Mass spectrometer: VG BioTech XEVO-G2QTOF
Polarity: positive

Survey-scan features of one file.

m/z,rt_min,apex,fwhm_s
182.985,0.12,5.1e2,3
135.945,0.14,8.1e2,11
186.955,0.14,6.9e2,3
113.964,0.23,4.6e2,5
113.962,0.25,4.9e2,1
186.957,0.26,8.2e2,7
182.986,0.27,4.8e2,4
118.942,0.29,5.2e2,2
113.963,0.37,5.4e2,3
182.984,0.42,5.0e2,1
135.946,0.42,6.7e2,1
186.952,0.43,5.0e2,1
135.945,0.46,8.6e2,15
182.985,0.47,4.8e2,3
186.957,0.53,8.3e2,5
186.956,0.60,9.1e2,4
118.942,0.60,4.4e2,1
186.957,0.66,6.7e2,3
182.986,0.67,5.1e2,2
143.960,0.67,4.9e2,2
130.020,0.70,5.9e2,1
134.994,0.72,5.4e2,1
265.015,0.72,4.8e2,2
242.000,0.73,1.2e3,3
160.993,0.73,4.5e2,4
526.903,0.73,8.2e2,3
297.942,0.73,4.4e2,1
220.981,0.73,9.4e2,3
610.889,0.73,6.7e2,1
411.916,0.73,5.1e2,1
582.898,0.73,5.0e2,1
354.934,0.74,6.9e2,3
228.969,0.74,5.2e2,1
612.877,0.74,5.2e2,1
356.933,0.74,5.0e2,3
412.922,0.74,1.4e3,4
272.944,0.74,4.6e2,3
642.884,0.74,1.4e3,3
115.989,0.74,9.8e2,4
470.909,0.74,4.7e2,2
68.982,0.74,1.1e3,4
296.943,0.74,9.0e2,1
82.537,0.74,7.6e2,3
265.017,0.74,6.3e2,1
227.988,0.74,5.2e2,3
228.966,0.74,5.2e2,1
497.910,0.74,4.9e2,2
643.875,0.74,6.4e2,2
611.887,0.74,4.6e2,3
413.921,0.74,4.4e2,1
411.923,0.75,1.1e3,1
314.953,0.75,7.9e2,3
612.888,0.75,7.3e2,3
271.948,0.75,7.0e2,2
498.908,0.75,6.6e2,3
288.957,0.75,5.2e2,2
297.947,0.75,4.9e2,1
116.985,0.75,1.0e3,3
411.928,0.75,9.2e2,2
298.940,0.75,7.3e2,2
583.894,0.75,6.4e2,3
451.905,0.75,6.1e2,3
584.900,0.75,5.9e2,2
610.898,0.75,4.7e2,1
243.001,0.75,4.6e2,3
265.014,0.75,7.5e2,1
611.902,0.75,4.5e2,1
496.913,0.75,8.5e2,1
82.014,0.75,6.8e2,4
106.004,0.75,5.0e2,4
88.990,0.75,9.8e2,3
584.890,0.75,6.1e2,3
94.045,0.76,8.7e2,4
185.961,0.76,6.3e2,2
527.899,0.76,4.6e2,2
385.927,0.76,1.2e3,4
642.871,0.76,9.5e2,1
87.993,0.76,8.3e2,4
107.001,0.76,6.3e2,3
298.944,0.76,5.4e2,2
286.959,0.76,1.0e3,4
73.532,0.76,9.2e2,3
219.985,0.76,7.8e2,4
354.930,0.76,7.5e2,1
582.894,0.76,6.0e2,1
113.010,0.76,4.5e2,3
226.988,0.76,1.3e3,3
386.925,0.76,7.9e2,4
452.912,0.76,7.1e2,1
228.965,0.76,6.2e2,0
240.954,0.76,5.8e2,2
227.984,0.76,5.2e2,1
66.019,0.76,5.1e2,3
610.890,0.76,5.1e2,1
125.985,0.76,6.2e2,2
134.996,0.76,1.1e3,4
525.907,0.76,7.4e2,3
296.943,0.77,9.5e2,1
198.940,0.77,1.2e3,3
496.906,0.77,6.6e2,1
216.950,0.77,5.8e2,2
638.899,0.77,6.9e2,1
265.018,0.77,5.2e2,1
129.140,0.78,5.7e2,1
114.103,0.78,5.2e2,1
270.942,0.79,4.6e2,0
324.863,0.79,6.6e2,2
434.847,0.79,7.5e2,1
602.769,0.79,4.7e2,1
336.847,0.80,5.0e2,1
742.675,0.80,4.8e2,1
740.672,0.80,4.7e2,2
145.170,0.80,1.1e3,3
572.751,0.80,1.0e3,1
656.719,0.80,9.2e2,1
658.715,0.80,7.8e2,1
189.160,0.81,1.2e3,2
189.157,0.81,1.1e3,1
171.113,0.81,6.1e2,2
274.872,0.81,5.2e2,1
1006.522,0.81,5.0e2,2
878.584,0.81,1.3e3,1
794.620,0.81,1.3e3,2
376.807,0.81,7.6e2,2
922.569,0.81,5.0e2,1
1089.471,0.81,6.7e2,1
1131.460,0.81,5.9e2,1
1173.444,0.81,5.6e2,1
459.767,0.81,4.4e2,1
1046.498,0.82,1.1e3,1
963.533,0.82,7.1e2,1
964.535,0.82,1.3e3,1
880.575,0.82,1.3e3,1
712.651,0.82,1.2e3,1
1132.455,0.82,9.6e2,1
796.616,0.82,8.5e2,2
966.530,0.82,6.2e2,1
1300.384,0.82,7.6e2,1
1008.506,0.82,6.3e2,1
882.573,0.82,5.5e2,1
1384.342,0.82,4.8e2,2
294.844,0.82,1.5e3,2
878.574,0.82,1.4e3,2
962.540,0.82,1.2e3,1
1130.458,0.82,8.1e2,1
1216.432,0.82,6.3e2,2
1174.440,0.82,5.9e2,1
1302.358,0.82,5.6e2,1
630.687,0.82,4.8e2,1
1260.386,0.82,4.4e2,1
543.737,0.83,8.8e2,2
626.683,0.83,8.3e2,1
802.576,0.83,6.4e2,1
466.724,0.83,5.6e2,1
1220.384,0.83,5.0e2,1
274.875,0.83,4.5e2,2
718.610,0.83,9.0e2,1
800.569,0.83,6.7e2,1
210.882,0.83,6.6e2,2
716.613,0.83,1.4e3,1
964.549,0.83,7.3e2,1
886.534,0.83,6.6e2,1
548.690,0.83,1.4e3,1
382.764,0.83,1.3e3,1
716.621,0.83,1.2e3,1
634.656,0.83,1.1e3,1
550.694,0.83,6.1e2,1
962.554,0.83,5.0e2,1
459.770,0.83,4.5e2,1
298.803,0.84,8.0e2,2
466.730,0.84,6.9e2,1
800.583,0.84,6.5e2,2
418.733,0.84,5.8e2,1
636.650,0.84,5.4e2,1
634.645,0.84,8.8e2,2
249.042,0.84,7.7e2,2
249.039,0.84,6.7e2,1
294.931,0.84,4.5e2,1
554.655,0.84,4.4e2,1
390.912,0.84,7.5e2,1
532.704,0.84,7.0e2,1
265.922,0.84,6.6e2,1
349.887,0.84,5.7e2,2
376.898,0.84,7.3e2,1
331.876,0.84,7.0e2,1
306.952,0.84,6.5e2,1
410.987,0.84,5.0e2,3
280.819,0.84,1.4e3,1
282.816,0.84,8.0e2,1
376.102,0.85,7.7e2,3
224.987,0.85,1.1e3,1
247.913,0.85,9.9e2,1
114.893,0.85,5.1e2,1
198.052,0.85,1.0e3,1
112.895,0.85,9.8e2,1
209.957,0.85,8.0e2,1
243.184,0.85,6.7e2,1
383.844,0.85,5.9e2,1
261.926,0.85,5.0e2,1
145.144,0.85,4.6e2,1
